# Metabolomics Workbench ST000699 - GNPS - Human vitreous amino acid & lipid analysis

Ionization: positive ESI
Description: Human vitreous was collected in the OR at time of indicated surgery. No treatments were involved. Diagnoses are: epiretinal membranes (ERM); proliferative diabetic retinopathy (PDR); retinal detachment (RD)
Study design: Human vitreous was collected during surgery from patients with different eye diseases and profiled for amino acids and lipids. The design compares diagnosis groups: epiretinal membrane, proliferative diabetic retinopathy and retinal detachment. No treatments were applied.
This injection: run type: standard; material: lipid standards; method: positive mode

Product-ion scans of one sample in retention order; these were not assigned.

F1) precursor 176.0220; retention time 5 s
54.9852 13
56.9656 10
71.9458 8
97.0596 9
98.9701 100
129.1007 9
139.9934 11
141.0826 12
157.9692 18
158.0030 24

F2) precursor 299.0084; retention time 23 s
130.9362 4
135.0022 100
186.9983 7
217.0053 9
217.0808 10
217.1045 7
221.0590 2
243.0627 2
299.0096 42

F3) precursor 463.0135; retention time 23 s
135.0022 72
216.9998 7
217.0780 9
268.9968 6
299.0085 100
299.0823 7
380.9653 5
381.0845 16
381.1493 5
463.0150 44

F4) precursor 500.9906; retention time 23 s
104.9930 32
186.9993 84
254.9850 80
268.9970 94
350.9957 12
418.9783 31
418.9980 26
433.0049 40
474.8790 14
500.9855 100

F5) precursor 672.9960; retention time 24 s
262.9830 29
268.9954 4
344.9841 100
345.0208 7
426.9894 15
508.9914 74
590.9979 23
672.9995 63

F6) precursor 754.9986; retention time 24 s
262.9771 14
344.9849 100
345.0152 6
426.9924 33
508.9670 6
508.9977 69
590.9866 55
672.9750 13
672.9953 35
755.0004 99

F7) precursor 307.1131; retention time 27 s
88.1118 17
88.1237 5
133.0288 9
159.0790 4
160.0395 100
220.9693 10
225.1078 6
247.0035 6
263.0174 15
307.1140 14

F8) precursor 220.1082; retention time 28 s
98.9752 45
99.9765 14
136.1119 9
138.1264 63
142.0329 10
160.0150 9
167.1054 8
202.1023 12
204.1433 21
220.1110 100

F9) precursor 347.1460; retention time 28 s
138.9671 2
139.0058 2
198.9545 2
220.9691 11
243.0251 2
260.9556 1
287.1464 4
301.1079 17
302.9747 14
347.1478 100

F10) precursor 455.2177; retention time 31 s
69.0462 57
105.0701 4
121.0652 2
267.1230 4
372.9493 1
387.1802 12
455.2179 100

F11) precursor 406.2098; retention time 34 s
105.0711 19
106.0742 13
107.0769 4
121.0642 14
122.0682 9
123.0740 3
268.1256 5
269.1270 9
389.1848 100
406.2104 16

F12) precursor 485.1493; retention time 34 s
124.9908 8
185.0114 13
245.0408 7
263.0567 7
362.9370 6
422.1177 19
424.9785 13
425.1266 23
443.1411 8
485.1483 100

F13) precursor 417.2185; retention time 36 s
91.0544 3
107.0899 3
119.0846 63
120.0887 47
121.0926 11
187.9191 5
330.9276 4
335.1209 3
400.2532 7
417.2153 100

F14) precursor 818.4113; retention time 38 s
119.0847 10
135.0800 3
281.1379 6
387.1804 24
404.2068 14
415.2114 100
432.2379 54
818.4142 23

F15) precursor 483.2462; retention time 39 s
69.0460 38
69.0695 3
119.0840 17
135.0826 2
281.1457 4
378.9614 10
415.2087 43
415.2347 6
422.9536 3
483.2479 100

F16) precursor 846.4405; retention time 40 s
119.0859 10
281.1389 5
415.2116 100
432.2370 55
846.4410 24

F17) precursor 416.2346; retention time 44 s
91.0558 2
102.1278 5
107.0852 2
119.0857 100
120.0894 63
135.0798 8
136.0840 6
282.1426 3
399.2552 7

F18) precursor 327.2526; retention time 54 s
57.0753 48
127.1131 76
152.0602 83
153.0698 53
215.0278 100
228.0916 36
233.0351 33
250.9997 23
251.0506 38
310.2122 30

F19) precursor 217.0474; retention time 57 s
56.9661 4
98.9754 100
115.9647 10
133.9750 7
157.0206 6
158.0127 70
175.9815 6
175.9943 4
176.0112 4
176.0243 4

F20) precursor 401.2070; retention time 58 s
59.0624 100
296.9530 33
296.9674 12
298.9443 4
314.9695 13
335.1265 4
338.9626 8
340.9598 5
340.9785 8
401.2061 100

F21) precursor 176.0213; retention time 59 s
57.9379 7
97.0687 12
98.9760 100
118.0840 23
129.1070 7
140.0025 16
141.0899 6
144.9635 14
157.9770 11
158.0125 28

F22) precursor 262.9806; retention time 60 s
82.9982 14
98.9722 9
101.0090 19
102.9695 10
104.9932 61
143.0164 18
143.0594 14
161.0283 7
203.1098 13
262.9837 100

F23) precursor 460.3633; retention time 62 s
57.0714 8
127.1111 13
271.1905 57
299.1848 12
299.2216 100
311.9689 6
327.2511 62
355.2832 55
363.3023 8
460.3603 97

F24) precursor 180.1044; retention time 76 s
60.0824 12
60.9740 3
78.9859 52
96.9930 3
102.9708 2
121.0298 3
180.1056 100

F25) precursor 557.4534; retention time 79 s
59.0645 29
59.0724 7
177.1176 6
372.2371 9
495.2483 3
496.9505 13
496.9694 3
557.4494 100

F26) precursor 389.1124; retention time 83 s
149.0463 41
207.0304 96
209.0112 34
220.9685 21
223.0618 100
225.0387 33
281.0519 84
297.0836 69
345.0159 16
355.0716 22

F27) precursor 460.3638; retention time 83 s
57.0748 6
127.1109 9
271.1889 64
299.1819 10
299.2227 100
327.2530 43
355.2873 30
383.3170 6
443.2670 9
460.3602 76

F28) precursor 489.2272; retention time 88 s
105.0687 7
127.1100 9
209.1365 5
327.2548 80
328.2563 100
355.2815 6
356.2873 12
426.8539 3
471.3299 8
489.2213 12

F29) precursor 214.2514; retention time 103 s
69.9615 5
112.9671 13
113.9510 24
130.9781 9
131.9629 12
154.9757 16
172.9879 58
190.9966 5
197.1525 5
214.2533 100

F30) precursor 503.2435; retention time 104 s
105.0710 35
119.0860 39
338.9674 88
354.9701 14
380.8712 25
399.0113 23
416.9584 15
420.9764 62
443.2303 15
503.2473 100

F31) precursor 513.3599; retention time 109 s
125.0038 2
184.0740 26
185.0769 21
186.0764 22
187.0821 5
453.0144 2
453.1931 2
495.3550 5
495.3773 2
513.3664 100

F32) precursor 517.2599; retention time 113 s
57.0725 4
127.1119 8
327.2526 42
328.2561 52
355.2838 61
356.2877 100
374.9424 4
456.9449 5
458.2950 12
517.2547 5

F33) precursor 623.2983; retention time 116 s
104.1083 10
297.0168 3
324.1826 2
448.1658 3
448.1894 3
492.3424 9
507.2497 19
563.2767 27
563.3148 2
623.3002 100

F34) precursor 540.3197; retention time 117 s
104.1077 23
203.0064 8
262.0846 12
327.2077 9
327.2839 9
473.2476 6
473.2655 15
492.3462 4
532.3314 14
540.3248 100

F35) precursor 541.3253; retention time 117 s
104.1051 9
184.0740 59
203.0085 7
312.1182 20
338.9668 7
368.1919 8
497.0077 7
508.3452 9
524.3315 93
541.3306 100

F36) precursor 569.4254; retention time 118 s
104.1083 3
184.0735 12
185.0776 3
493.3480 7
510.3572 13
511.3595 100

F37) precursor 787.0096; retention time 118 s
104.1083 2
473.2651 26
532.3375 100
787.0103 18

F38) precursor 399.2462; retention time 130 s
180.9785 6
199.0727 9
214.9546 3
256.9641 44
274.9744 10
299.1617 18
338.9676 100
339.9681 2
356.9799 16
399.2508 48

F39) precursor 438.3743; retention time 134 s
89.0611 18
133.0852 27
239.1493 100
256.9577 12
257.9672 8
317.9919 6
318.2158 6
421.2810 5
421.3508 59
438.3787 89

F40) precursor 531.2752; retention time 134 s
119.0855 48
133.0638 9
280.9491 8
369.2579 21
369.2999 7
370.2675 20
397.1886 21
452.8882 10
471.0043 8
531.2709 100

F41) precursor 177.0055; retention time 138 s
54.9886 16
56.9692 10
98.9766 100
99.9802 8
134.9948 5
136.9499 9
149.0224 14
159.0033 7

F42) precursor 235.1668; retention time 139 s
57.0738 7
98.9775 10
157.0154 13
157.0354 3
158.0135 11
176.0238 3
179.1031 14
179.1279 3
217.0508 5
235.1693 100

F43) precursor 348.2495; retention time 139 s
113.0633 16
121.1178 3
252.9980 5
313.1983 12
313.2732 4
313.2845 4
331.0131 4
331.2165 5
331.2872 8
348.2504 100

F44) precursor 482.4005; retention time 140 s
89.0621 7
133.0872 20
177.1146 8
195.1230 5
283.0495 6
283.1752 54
357.0574 9
373.1010 10
465.3753 30
482.4041 100

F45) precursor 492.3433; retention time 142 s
102.1290 1
163.0163 3
251.0492 2
307.1107 5
363.1711 10
411.0809 2
419.2361 7
433.2699 4
475.2954 12
492.3442 100

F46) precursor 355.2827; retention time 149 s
57.0724 7
95.0842 2
127.1118 6
155.1458 3
165.0672 2
166.0743 2
199.0761 3
234.9129 3
295.1870 3
355.2839 100

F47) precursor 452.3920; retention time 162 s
89.0571 5
133.0878 24
177.1017 6
239.1491 100
271.9411 10
347.9274 3
347.9866 4
392.1599 5
435.3627 58
452.3983 82

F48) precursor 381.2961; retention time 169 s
172.9406 25
190.9580 14
218.9846 8
240.9919 12
260.9563 32
278.9664 15
298.9451 10
320.9456 10
320.9760 12
381.3002 100

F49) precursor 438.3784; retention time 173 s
89.0612 14
133.0863 23
177.1118 7
239.1499 82
256.9643 15
257.9676 5
397.2973 6
419.9968 4
421.3497 47
438.3764 100

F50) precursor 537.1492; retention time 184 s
281.0522 42
282.0517 41
355.0736 100
371.1049 52
372.9405 93
390.9512 31
416.0276 30
416.9164 27
458.9090 26
520.1364 35

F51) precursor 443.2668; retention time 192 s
309.2099 100
327.2199 35
339.0025 5
383.2448 11
401.2525 2
443.2664 77

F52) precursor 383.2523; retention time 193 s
81.0744 8
123.1085 6
219.0559 10
225.1651 8
256.9671 8
309.2141 92
323.2299 26
327.2203 47
341.2365 12
383.2523 100

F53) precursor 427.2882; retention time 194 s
59.0610 1
175.0450 37
262.9832 4
323.0264 2
344.9749 12
344.9891 19
367.2809 10
368.2856 8
409.2829 8
427.2935 100

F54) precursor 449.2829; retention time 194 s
59.0626 8
104.9935 10
315.2331 6
367.2814 100
389.2645 22
449.2855 35

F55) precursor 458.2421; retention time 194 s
143.9610 9
205.9963 32
324.1835 99
327.2879 49
338.9747 11
342.1999 16
398.2156 14
440.2285 19
440.2459 16
458.2442 100

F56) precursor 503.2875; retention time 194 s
309.2106 56
310.2066 2
327.2202 18
383.2496 9
443.2681 100
444.2704 5
461.2802 4
503.2946 2

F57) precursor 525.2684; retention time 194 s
181.0826 3
213.0043 7
367.2854 7
391.2175 22
405.2423 2
409.2290 2
439.0149 4
465.2502 100
483.2540 4
525.2663 29

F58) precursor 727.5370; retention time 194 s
309.2127 41
327.2142 25
383.2589 64
401.2648 30
533.2023 28
635.4991 57
653.5015 72
667.2686 20
667.5259 20
727.5363 100

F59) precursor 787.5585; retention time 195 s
309.2094 14
327.2223 6
383.2481 9
401.2549 6
443.2674 82
635.4921 9
653.4819 4
653.5028 13
727.5434 40
787.5662 100

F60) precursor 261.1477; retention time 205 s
98.9759 100
99.9781 20
140.0013 18
141.0057 16
142.0350 12
158.9958 29
159.0316 16
160.0004 21
160.0375 13
201.0269 10

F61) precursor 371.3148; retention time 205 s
59.0631 34
101.0591 30
111.0431 38
129.0536 84
241.1842 26
259.1896 53
268.9820 47
271.9473 46
355.0663 24
371.3128 100

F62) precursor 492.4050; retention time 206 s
102.1280 100
251.0448 11
307.1070 10
325.2173 3
363.1726 32
411.0913 6
419.2316 16
475.3049 35
492.4004 22

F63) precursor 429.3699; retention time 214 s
59.0633 100
88.1120 6
281.0049 5
309.0531 4
309.0830 6
341.0216 6
369.1913 4
383.3260 6
384.9863 9
429.3694 77

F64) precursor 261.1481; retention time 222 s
98.9757 100
99.9801 26
140.0012 16
141.0033 12
158.9964 34
159.0329 14
159.9994 23
160.0373 14
201.0242 12
220.0583 10

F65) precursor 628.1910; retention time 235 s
223.0635 24
266.9996 16
281.0507 19
341.0173 18
355.0697 91
371.1013 100
429.0899 16
445.1214 28
593.1558 9
628.1956 58

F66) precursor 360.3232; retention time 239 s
105.0341 16
163.0752 78
214.9530 11
240.9869 3
258.9638 3
276.9718 2
277.9566 2
343.1006 5
343.1548 15
360.3248 100

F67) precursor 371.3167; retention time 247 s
59.0629 71
101.0610 22
111.0460 28
129.0542 97
147.0654 20
241.1769 15
259.1895 20
268.9763 61
355.0674 14
371.3142 100

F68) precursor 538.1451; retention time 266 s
207.0323 41
209.0117 6
223.0635 100
225.0426 18
281.0512 80
297.0815 9
299.0621 27
503.1071 9
521.1165 35
538.1483 24

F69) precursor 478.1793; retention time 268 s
88.1132 48
207.0315 16
221.0837 20
223.0632 25
266.9984 26
281.0507 67
297.0816 32
355.0697 84
371.1010 100
478.1766 24

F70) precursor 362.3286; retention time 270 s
57.0732 6
127.1117 11
201.1481 60
260.9575 3
327.2528 100
345.2687 5
362.3318 57

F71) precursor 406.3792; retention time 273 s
69.0471 100
149.0245 16
150.0280 21
167.0323 17
207.0299 43
244.9216 20
262.9275 35
281.0565 29
355.0720 8
389.1079 25

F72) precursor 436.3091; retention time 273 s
149.0206 8
374.2748 3
374.9221 3
375.0916 3
376.2907 72
391.2826 5
394.3038 50
419.2969 3
419.3177 11
436.3073 100

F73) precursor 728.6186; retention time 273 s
71.0902 4
113.1328 5
149.0224 36
167.0336 13
261.1504 6
279.1577 16
338.3399 2
391.2833 100
391.3203 4

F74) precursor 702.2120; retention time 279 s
223.0621 13
281.0515 17
297.0810 11
341.0179 24
355.0701 63
371.1010 61
429.0886 39
445.1188 44
667.1783 17
702.2151 100

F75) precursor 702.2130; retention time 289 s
223.0633 14
281.0507 17
297.0829 9
341.0180 27
355.0696 66
371.1014 60
429.0885 44
445.1198 44
667.1746 14
702.2126 100

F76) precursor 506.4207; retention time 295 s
88.1132 100
102.1274 3
116.1438 11
446.0078 5
471.2339 3
506.4141 69

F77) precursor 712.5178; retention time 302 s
88.1136 22
322.3024 2
322.3411 2
439.3629 2
615.5001 3
621.3754 3
682.3278 3
695.4270 3
695.4781 3
712.5131 100

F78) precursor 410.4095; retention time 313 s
59.0633 20
149.0235 86
150.0269 72
151.0281 41
167.0352 7
168.0378 11
169.0406 8
281.1642 12
393.2903 100
410.4091 18

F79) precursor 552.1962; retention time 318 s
207.0323 40
223.0629 100
225.0421 18
281.0510 65
341.0188 28
355.0681 38
371.1012 25
429.0884 43
445.1195 56
552.1967 35

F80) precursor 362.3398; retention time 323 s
57.0725 6
127.1113 10
145.1217 3
201.1480 61
241.9876 2
327.2526 100
345.2601 6
362.3391 37

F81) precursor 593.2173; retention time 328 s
59.0639 60
386.9172 19
424.9958 27
446.9946 20
469.8115 28
471.0053 28
472.8998 35
489.1911 14
532.9304 37
593.2231 100

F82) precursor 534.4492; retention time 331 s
88.1137 96
397.0444 61
411.0922 28
415.0438 22
427.0920 20
439.1309 43
457.1375 20
493.3518 25
517.2420 32
534.4506 100

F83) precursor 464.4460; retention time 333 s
74.0982 66
149.0224 92
167.0337 27
171.1365 22
264.2652 91
307.1920 22
339.3447 20
431.0797 28
447.3431 100
464.4421 77

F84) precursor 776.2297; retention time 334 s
281.0504 11
297.0817 6
341.0173 10
355.0682 39
371.0998 34
429.0878 21
445.1189 22
503.1090 14
741.1918 12
776.2278 100

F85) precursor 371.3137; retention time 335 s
59.0633 100
59.0832 13
127.1133 18
129.0547 32
164.9482 13
166.9516 18
268.9738 85
268.9839 37
271.9353 13
355.0760 15

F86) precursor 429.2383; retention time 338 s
89.1172 2
102.1311 6
278.9125 5
309.0453 5
324.9820 4
369.1185 10
429.2412 100

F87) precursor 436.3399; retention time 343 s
149.0215 100
213.9408 22
289.9666 25
289.9869 21
357.9210 21
391.2989 22
395.2957 22
419.3201 64
419.3391 46
419.3705 58

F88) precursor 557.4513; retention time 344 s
59.0641 55
167.0810 15
256.9660 9
301.1382 2
413.2590 23
557.4521 100

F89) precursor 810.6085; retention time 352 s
579.5310 2
580.5361 14
627.5419 8
751.5366 39
793.5377 3
810.6078 100

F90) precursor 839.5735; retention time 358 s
449.3408 5
579.5342 100
822.5523 12
839.5709 12

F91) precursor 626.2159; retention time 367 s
223.0644 19
281.0515 100
297.0847 39
299.0622 14
341.0193 14
355.0698 18
429.0883 22
445.1138 14
519.1404 30
626.2148 45

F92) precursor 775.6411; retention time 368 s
184.0733 26
717.5905 100
775.6418 12

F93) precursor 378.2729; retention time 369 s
118.9197 9
162.9451 40
180.9574 11
184.0729 7
256.9628 23
257.9661 16
264.2660 21
274.9688 8
369.2674 43
378.2737 100

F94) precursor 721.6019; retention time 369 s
184.0729 17
185.0748 9
186.0775 10
187.0819 4
391.2851 1
664.5115 1
665.5334 1
717.5852 4
718.5873 3
721.5998 100

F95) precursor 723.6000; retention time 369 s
510.5251 1
516.5205 1
534.5231 2
540.5337 14
664.5247 29
721.3151 1
723.5967 100

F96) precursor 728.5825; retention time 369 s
184.0737 32
516.5173 3
534.5192 3
556.5079 24
680.4953 38
717.5914 100
718.6013 4
728.5805 29

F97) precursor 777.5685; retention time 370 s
184.0737 23
185.0772 6
556.5118 4
680.4958 9
718.5914 16
719.5962 100
739.5710 13
747.5613 9
777.5682 18

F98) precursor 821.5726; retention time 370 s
556.4821 5
556.5074 9
680.4571 4
680.4988 20
723.5675 2
739.5684 100
815.5414 2
821.5743 72

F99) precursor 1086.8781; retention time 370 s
184.0737 11
556.4949 6
556.5174 2
680.5023 8
717.5873 100
737.2206 2
739.5735 74
740.5745 8
1045.3868 3
1086.8683 54

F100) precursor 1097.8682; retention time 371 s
556.5059 2
680.4971 12
739.5702 100
1097.8613 50

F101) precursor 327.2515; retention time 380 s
57.0741 10
127.1127 15
153.0655 3
206.9321 2
215.0218 7
224.9796 9
228.0947 2
233.0349 6
266.9900 12
327.2526 100

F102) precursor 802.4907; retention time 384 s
223.9719 2
253.2482 2
445.2019 32
463.2092 12
532.2357 39
550.2365 4
579.5352 25
715.4584 89
733.4698 5
802.4902 100

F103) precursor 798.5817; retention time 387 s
113.1324 3
149.0233 25
167.0332 8
261.1486 4
279.1577 9
391.2841 100
408.3162 2
798.5897 12

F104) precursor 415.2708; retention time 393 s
88.1141 1
256.9655 18
415.2735 100

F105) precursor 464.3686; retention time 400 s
74.0979 100
149.0234 22
171.1393 41
223.0633 18
343.0174 20
429.0825 18
431.0827 29
435.3326 36
447.1154 36
447.3423 22

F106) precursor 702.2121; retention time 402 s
73.0492 10
341.0204 14
355.0734 11
371.0982 23
475.0009 78
475.0259 12
563.0801 9
595.1402 46
667.1808 43
702.2125 100

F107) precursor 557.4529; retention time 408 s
59.0617 31
167.1521 5
355.2869 3
372.0999 3
413.2523 5
496.9460 2
557.4486 100

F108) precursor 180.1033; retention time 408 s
60.0811 9
62.9292 3
78.9839 23
96.9934 6
98.0625 5
120.9839 3
180.1045 100

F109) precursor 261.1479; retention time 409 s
98.9752 100
98.9965 9
99.9760 29
140.0025 41
141.0058 15
158.9949 56
159.9926 20
160.0020 49
177.0087 9
178.0090 9

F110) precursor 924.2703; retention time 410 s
281.0511 3
297.0816 3
341.0176 6
355.0697 24
371.0999 21
429.0901 16
445.1190 12
503.1066 3
889.2365 11
924.2653 100

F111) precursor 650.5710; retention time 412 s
88.1128 34
553.4302 7
563.3988 7
650.5650 100

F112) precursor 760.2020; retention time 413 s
223.0640 6
267.0005 7
281.0537 12
297.0826 6
341.0236 6
355.0708 32
371.1009 34
429.0852 9
445.1168 7
760.2019 100

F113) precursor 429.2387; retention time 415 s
88.1116 5
248.8727 9
325.0125 1
341.0170 8
369.0703 14
383.3399 3
429.2396 100

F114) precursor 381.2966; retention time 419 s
102.1277 6
172.9435 11
214.9586 6
258.9898 5
260.9612 34
278.9588 6
278.9802 5
298.9538 8
320.9285 6
381.2983 100

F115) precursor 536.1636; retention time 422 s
147.0656 11
221.0842 7
281.0497 85
299.0649 18
326.9663 18
341.0169 13
415.0371 31
503.1078 37
519.1383 27
536.1680 100

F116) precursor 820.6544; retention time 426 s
184.0733 12
762.6019 100
820.6560 15

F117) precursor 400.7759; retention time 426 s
71.0770 3
308.2252 8
309.2102 100
327.2063 10
327.2212 20
400.7807 11

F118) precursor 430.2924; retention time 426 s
309.2103 100
310.2206 8
327.2200 55
369.9556 18
400.7689 21
401.2753 9
